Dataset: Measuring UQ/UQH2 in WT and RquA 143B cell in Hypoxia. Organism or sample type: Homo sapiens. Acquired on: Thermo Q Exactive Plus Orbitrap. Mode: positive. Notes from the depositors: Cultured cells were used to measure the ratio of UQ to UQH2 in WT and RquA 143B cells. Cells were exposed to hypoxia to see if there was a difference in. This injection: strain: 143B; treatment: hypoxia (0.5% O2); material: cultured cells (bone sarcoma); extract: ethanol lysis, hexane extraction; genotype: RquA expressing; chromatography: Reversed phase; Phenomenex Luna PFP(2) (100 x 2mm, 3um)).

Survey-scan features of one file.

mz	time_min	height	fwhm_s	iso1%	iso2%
817.067	0.74	5.0e4	3	-	-
782.083	0.74	4.4e4	4	-	-
798.094	0.74	4.2e4	1	-	-
888.547	0.74	4.0e4	1	-	-
801.073	0.74	4.0e4	3	-	-
789.083	0.75	1.5e5	3	-	-
807.576	0.75	1.3e5	6	-	-
763.060	0.75	9.2e4	2	-	-
769.065	0.75	5.9e4	3	-	-
775.067	0.75	4.7e4	3	-	-
894.539	0.75	4.4e4	3	-	-
980.517	0.75	3.7e4	1	-	-
809.083	0.75	9.4e4	4	-	-
854.559	0.75	4.1e4	3	-	-
811.101	0.75	3.4e4	2	-	-
910.545	0.75	1.2e5	3	-	-
840.532	0.75	8.1e4	2	-	-
890.544	0.75	5.3e4	2	-	-
823.092	0.75	3.6e4	1	-	-
874.540	0.75	3.5e4	2	-	-
714.538	0.75	1.5e5	4	41	-
825.658	0.75	1.2e5	2	-	-
801.608	0.75	1.0e5	2	-	-
908.522	0.75	7.5e4	3	-	-
902.561	0.75	6.6e4	2	-	-
906.553	0.75	5.7e4	3	-	-
858.604	0.75	1.5e5	4	-	-
932.536	0.75	1.0e5	2	-	-
863.594	0.75	8.3e4	1	-	-
881.501	0.75	6.0e4	2	-	-
947.561	0.75	5.8e4	2	-	-
898.545	0.75	5.3e4	2	-	-
788.067	0.75	4.3e4	3	-	-
897.543	0.75	4.0e4	1	-	-
996.486	0.75	3.8e4	2	-	-
878.063	0.75	3.5e4	2	-	-
646.833	0.75	3.5e4	2	-	-
987.532	0.76	1.7e5	2	-	-
860.628	0.76	1.6e5	2	47	-
844.624	0.76	1.5e5	2	50	-
728.537	0.76	1.1e5	4	-	-
764.830	0.76	7.1e4	2	30	-
960.507	0.76	6.7e4	2	-	-
884.571	0.76	6.4e4	1	-	-
984.766	0.76	4.0e4	2	-	-
760.815	0.76	1.6e5	2	-	-
712.819	0.76	1.4e5	2	16	20
810.089	0.76	1.0e5	3	-	-
846.648	0.76	1.0e5	4	-	-
694.834	0.76	6.3e4	2	-	-
782.270	0.76	5.9e4	3	-	-
832.817	0.76	5.8e4	1	-	-
841.544	0.76	4.5e4	3	-	-
808.081	0.76	4.3e4	4	-	-
898.793	0.76	3.8e4	1	-	-
837.685	0.76	1.6e5	1	-	-
828.814	0.76	1.1e5	2	-	-
884.556	0.76	8.7e4	1	60	-
880.488	0.76	7.6e4	1	-	-
762.822	0.76	5.7e4	1	-	-
926.567	0.76	5.4e4	2	-	-
900.808	0.76	5.3e4	1	-	-
678.901	0.76	4.4e4	2	-	-
872.829	0.76	4.3e4	1	-	-
972.533	0.76	1.4e5	1	52	-
825.520	0.76	1.3e5	1	-	-
780.798	0.76	9.8e4	2	-	-
856.583	0.76	8.6e4	4	66	-
964.782	0.76	7.7e4	2	-	-
916.792	0.76	7.5e4	1	-	-
907.517	0.76	7.4e4	3	-	-
848.797	0.76	7.2e4	2	-	-
988.532	0.76	6.2e4	2	-	-
802.541	0.76	6.0e4	3	-	-
933.541	0.76	5.3e4	2	-	-
912.544	0.76	4.7e4	2	-	-
903.651	0.76	4.2e4	2	-	-
844.071	0.76	3.6e4	2	-	-
862.614	0.76	1.7e5	2	-	-
833.582	0.76	1.7e5	4	-	-
879.580	0.76	1.5e5	3	-	-
931.527	0.76	1.4e5	3	-	-
905.545	0.76	1.2e5	2	-	-
896.804	0.76	1.0e5	2	-	-
863.583	0.76	1.0e5	2	-	-
853.554	0.76	9.7e4	3	-	-
880.513	0.76	6.4e4	1	-	-
930.574	0.76	5.9e4	2	-	-
746.888	0.76	5.9e4	2	-	-
866.663	0.76	5.9e4	1	-	-
952.545	0.76	5.1e4	2	54	-
729.538	0.76	4.8e4	2	-	-
830.809	0.76	3.5e4	1	-	-
972.542	0.77	1.5e5	2	-	-
628.860	0.77	1.3e5	2	-	-
696.847	0.77	1.0e5	2	-	-
900.568	0.77	8.0e4	3	-	-
610.917	0.77	5.3e4	2	-	-
892.696	0.77	5.2e4	2	-	-
897.550	0.77	4.4e4	2	-	-
729.547	0.77	4.3e4	5	-	-
961.521	0.77	3.9e4	2	-	-
919.043	0.77	3.8e4	1	-	-
911.554	0.77	9.4e4	3	-	-
859.607	0.77	7.6e4	3	-	-
947.552	0.77	5.0e4	2	-	-
804.549	0.77	5.0e4	2	-	-
932.049	0.77	3.9e4	1	-	-
892.519	0.77	1.2e5	3	59	-
946.562	0.77	1.2e5	1	-	-
770.057	0.77	1.0e5	3	-	-
790.085	0.77	9.5e4	3	-	-
817.557	0.77	9.4e4	1	-	-
842.601	0.77	7.3e4	1	-	-
849.656	0.77	4.2e4	2	-	-
949.503	0.77	4.2e4	2	-	-
864.064	0.77	3.8e4	2	-	-
926.547	0.77	3.7e4	1	-	-
666.240	0.77	3.5e4	1	-	-
829.557	0.77	5.3e4	4	-	-
847.655	0.77	5.3e4	2	-	-
828.554	0.77	5.2e4	3	-	-
642.240	0.77	3.7e4	2	-	-
848.528	0.77	3.5e4	1	-	-
804.564	0.77	5.0e4	3	-	-
650.852	0.77	4.1e4	1	-	-
847.635	0.77	4.0e4	1	-	-
996.485	0.77	3.8e4	1	-	-
723.497	0.77	3.5e4	2	-	-
700.491	0.78	1.3e5	3	-	-
840.524	0.78	7.1e4	1	-	-
848.645	0.78	6.6e4	1	-	-
980.513	0.78	4.6e4	1	-	-
782.329	0.78	5.0e4	3	-	-
935.535	0.78	3.6e4	1	-	-
898.534	0.78	3.4e4	1	-	-
910.537	0.78	9.8e4	1	-	-
808.074	0.78	3.5e4	2	-	-
867.523	0.78	8.5e4	2	74	-
912.529	0.79	4.1e4	2	-	-
928.484	0.79	6.4e4	1	-	-
866.666	0.79	5.5e4	1	-	-
935.526	0.79	4.9e4	1	-	-
893.538	0.79	4.7e4	2	-	-
853.682	0.79	6.4e4	1	-	-
804.552	0.79	5.3e4	3	-	-
803.548	0.79	5.1e4	3	-	-
805.567	0.79	3.8e4	2	-	-
843.726	0.79	3.6e4	1	-	-
866.514	0.79	1.4e5	2	-	-
928.503	0.79	4.4e4	1	-	-
828.681	0.79	4.4e4	2	-	-
801.686	0.80	1.1e5	1	-	-
773.069	0.80	5.8e4	12	-	-
760.958	0.80	4.5e4	1	-	-
791.063	0.80	3.7e4	1	-	-
842.668	0.80	8.0e4	1	-	-
848.540	0.80	6.9e4	2	-	-
871.694	0.80	6.8e4	2	-	-
629.546	0.80	6.0e4	1	-	-
841.697	0.80	5.8e4	2	-	-
604.538	0.80	5.7e4	4	-	-
831.534	0.80	5.6e4	1	-	-
874.567	0.80	5.4e4	1	59	-
708.559	0.80	3.6e4	3	-	-
791.550	0.80	1.3e5	2	-	-
801.551	0.80	1.0e5	1	-	-
765.592	0.80	6.0e4	2	-	-
905.603	0.80	5.4e4	1	-	-
861.515	0.80	8.2e4	1	-	-
925.515	0.80	4.3e4	3	-	-
851.672	0.80	7.3e4	1	-	-
741.548	0.81	6.8e4	3	-	-
840.664	0.81	1.5e5	3	-	-
629.539	0.81	6.4e4	5	-	-
827.692	0.81	5.7e4	2	-	-
854.691	0.81	3.7e4	1	-	-
886.509	0.81	7.7e4	1	-	-
845.691	0.81	7.2e4	1	-	-
827.570	0.81	5.8e4	1	-	-
846.676	0.81	5.6e4	1	-	-
694.565	0.81	5.4e4	3	-	-
852.694	0.82	9.9e4	1	-	-
888.551	0.82	7.4e4	1	-	-
862.496	0.82	3.7e4	2	-	-
761.365	0.82	1.1e5	27	-	-
786.368	0.82	9.2e4	8	-	-
728.552	0.82	6.3e4	28	-	-
791.644	0.82	4.7e4	2	-	-
783.067	0.82	4.6e4	1	-	-
680.509	0.82	4.5e4	4	-	-
887.550	0.82	1.3e5	27	-	-
835.606	0.82	9.6e4	2	-	-
760.218	0.82	8.8e4	77	-	-
828.703	0.82	7.8e4	3	-	-
888.533	0.82	7.4e4	1	-	-
845.679	0.82	7.4e4	2	-	-
841.701	0.82	5.8e4	2	-	-
804.683	0.82	5.0e4	2	-	-
701.524	0.82	3.6e4	7	-	-
